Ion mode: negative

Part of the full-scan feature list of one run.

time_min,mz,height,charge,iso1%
0.92,606.070,1.3e2,-,-
0.93,565.042,5.3e2,-,-
0.94,439.077,1.1e3,1,16
0.94,476.988,6.1e2,-,-
0.94,819.135,2.5e2,-,-
0.94,1161.255,1.3e2,-,-
0.94,893.022,5.9e1,-,-
0.95,718.145,4.5e3,1,27
0.95,791.029,2.7e3,1,25
0.95,378.029,2.5e3,-,-
0.95,799.062,1.7e3,1,26
0.95,423.029,1.2e3,-,-
0.95,753.076,1.1e3,1,23
0.95,341.102,9.5e2,-,-
0.95,880.203,8.9e2,1,35
0.95,764.135,7.4e2,1,29
0.95,455.992,5.0e2,-,-
0.95,474.003,4.8e2,-,-
0.95,781.197,2.2e2,-,-
0.95,601.129,1.9e2,-,-
0.95,1214.075,1.8e2,-,-
0.95,1061.269,1.8e2,-,-
0.95,342.112,1.6e2,-,-
0.95,179.055,1.5e2,-,-
0.95,683.216,1.5e2,-,-
0.95,259.017,1.5e2,-,-
0.95,795.029,1.2e2,1,31
0.95,1020.216,1.2e2,-,-
0.95,1216.072,9.5e1,-,-
0.95,1295.205,9.2e1,-,-
0.95,380.036,8.7e1,-,-
0.95,1253.049,8.1e1,-,-
0.95,1260.075,7.6e1,-,-
0.95,997.158,7.3e1,-,-
0.96,837.019,1.5e3,1,28
0.96,424.021,1.2e3,1,14
0.96,436.042,2.7e2,-,-
0.96,358.024,2.3e2,-,-
0.96,883.015,2.3e2,-,-
0.96,1206.043,1.7e2,-,-
